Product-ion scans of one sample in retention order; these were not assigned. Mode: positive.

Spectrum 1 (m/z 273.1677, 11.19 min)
148.0842 39
159.0676 133
172.0883 43
175.0632 164
186.0553 77
189.0737 40
191.1816 39
218.1141 51
232.0596 98
273.1672 999

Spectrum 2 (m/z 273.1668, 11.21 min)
83.0844 55
125.0097 60
136.1133 50
147.0896 50
151.0880 62
154.0593 48
159.0701 171
172.0719 152
174.0576 67
175.0619 122
192.0750 48
212.0878 50
230.1376 75
273.1670 999

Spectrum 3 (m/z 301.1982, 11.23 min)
147.0693 39
158.0615 44
173.1323 45
208.0898 39
212.0692 38
255.1543 71
256.1586 37
301.1987 999

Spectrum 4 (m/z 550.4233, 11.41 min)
162.0550 23
174.0540 23
268.1695 54
269.1679 21
270.1842 41
286.1791 956
287.1835 200
288.1941 999
289.1986 166
290.2006 55
550.4250 63

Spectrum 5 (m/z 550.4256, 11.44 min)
260.1660 26
268.1674 51
286.1800 311
287.1849 68
288.1950 999
289.1989 185
290.2035 27

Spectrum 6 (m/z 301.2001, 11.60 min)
117.0699 53
131.0847 61
146.0612 45
157.0837 60
159.1176 52
263.1142 54
301.1997 999

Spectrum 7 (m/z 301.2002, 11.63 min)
70.0653 61
91.0568 47
136.0554 75
160.1232 40
255.1602 108
301.2017 999

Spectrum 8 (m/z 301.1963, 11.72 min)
117.0707 85
146.0573 46
148.1136 75
166.0847 49
186.0556 62
199.0434 43
255.1564 47
256.1689 46
301.1961 999

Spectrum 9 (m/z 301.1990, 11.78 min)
169.1311 40
197.1193 46
199.0983 41
227.1267 46
240.2368 36
301.2002 999

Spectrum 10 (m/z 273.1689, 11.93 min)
106.0844 42
148.1219 43
230.1419 54
232.0608 110
234.0663 40
241.2453 41
273.1685 999

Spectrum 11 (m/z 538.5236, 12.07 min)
95.0862 22
121.1036 26
239.2357 25
252.2717 108
253.2745 57
256.2654 49
264.2698 999
265.2732 167
282.2803 153
283.2885 23
300.1954 39
490.5023 29
502.5064 31
503.5099 26
520.5151 53
521.5179 42

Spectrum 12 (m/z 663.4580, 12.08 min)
247.1510 46
439.2095 289
440.2079 50
495.2675 999
496.2747 317
497.2832 59
499.0479 47
522.4214 42
551.3325 537
552.3352 189
553.3396 97
555.4505 49
607.3959 659
608.3972 191
609.4014 130
639.7748 58
661.5452 58
663.4579 391

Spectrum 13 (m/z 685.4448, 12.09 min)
136.8528 8
263.1609 6
515.3618 6
672.6178 6
673.8478 7
683.4448 7
685.4461 999

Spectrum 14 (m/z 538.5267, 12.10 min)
252.2703 119
264.2717 999
265.2759 209
282.2841 160
283.2860 34
520.5217 63
522.5179 21

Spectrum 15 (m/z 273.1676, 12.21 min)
72.0797 54
132.9910 83
173.0852 48
175.0655 81
176.1431 38
198.1334 48
217.1042 55
230.1383 46
231.0803 44
232.0633 105
233.0706 38
271.1598 66
273.1672 999

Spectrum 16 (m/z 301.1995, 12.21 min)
146.0605 62
221.0842 42
240.2635 47
301.1988 999

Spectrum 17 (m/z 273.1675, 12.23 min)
132.9871 53
140.9627 42
172.0733 81
185.0790 51
190.1139 45
199.0647 43
232.0599 241
233.0581 41
273.1655 999

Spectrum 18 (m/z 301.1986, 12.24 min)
117.0689 66
136.0749 40
157.0830 108
215.1271 35
241.2355 56
244.1639 39
255.1546 63
301.1979 999

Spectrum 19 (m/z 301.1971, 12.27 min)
117.0695 74
129.0867 52
188.0686 72
197.1163 39
212.2353 65
240.2343 59
284.1585 54
301.1967 999

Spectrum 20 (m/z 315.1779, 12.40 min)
91.0516 67
149.0220 63
175.0620 147
208.0707 55
255.0867 90
255.1625 56
259.1358 69
268.2669 88
272.1313 72
313.1715 87
313.2343 95
313.3609 84
315.1762 999

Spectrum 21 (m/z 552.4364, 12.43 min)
286.1797 29
288.1936 999
289.1973 205
550.6245 709
552.4406 26

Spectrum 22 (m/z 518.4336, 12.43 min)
122.0951 10
123.0381 10
137.0546 12
192.0736 9
218.1033 10
219.0901 12
227.1666 9
244.1843 9
272.1669 9
277.1343 10
301.2018 11
338.2633 9
373.2200 9
447.2523 9
503.3195 14
503.4088 14
518.4312 999

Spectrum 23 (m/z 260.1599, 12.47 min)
105.0678 12
130.0618 12
143.0709 13
146.0567 36
147.0663 45
159.0678 24
175.0599 468
176.0651 66
187.0517 16
188.0641 34
189.0762 57
203.0822 16
243.2458 16
260.1601 999

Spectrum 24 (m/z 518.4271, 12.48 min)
153.0151 8
173.9820 8
181.0844 10
182.1878 8
184.1116 8
237.1072 10
248.0325 8
249.1767 9
255.1151 15
257.1346 9
260.1579 8
295.1441 12
300.2735 9
311.1405 8
371.2542 8
503.3123 8
503.3978 10
518.4269 999

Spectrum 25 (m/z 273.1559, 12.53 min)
107.9636 38
124.1086 48
133.9804 91
144.9843 63
159.0702 62
190.9648 40
230.1277 85
232.0510 760
233.0562 143
234.0523 40
238.1113 42
240.2341 40
271.1793 40
273.1569 999

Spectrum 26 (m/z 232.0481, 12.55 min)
88.0691 36
108.0601 39
126.0859 40
126.9661 33
128.1001 41
144.9864 342
150.0827 40
214.1144 34
232.0478 999

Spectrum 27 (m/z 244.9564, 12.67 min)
80.9484 999
82.9452 135
99.0543 55
104.9931 463
118.0880 45
122.0746 53
124.0164 75
162.0536 103

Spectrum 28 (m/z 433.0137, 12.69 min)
104.9941 999
186.9989 733
188.0030 35
269.0041 166

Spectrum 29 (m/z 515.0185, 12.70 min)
104.9942 547
186.9989 999
188.0024 67
269.0042 496
270.0076 41

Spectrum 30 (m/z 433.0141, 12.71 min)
104.9942 999
105.9979 27
186.9991 720
188.0017 25
269.0049 119

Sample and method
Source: Pseudomonas aeruginosa
Mass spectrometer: impact
Porcine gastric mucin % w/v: 1
Strain: PAO1
Medium: ASMDM artificial sputum medium
Setting: static 24-well plate, 37 C
Time: 72 h
Data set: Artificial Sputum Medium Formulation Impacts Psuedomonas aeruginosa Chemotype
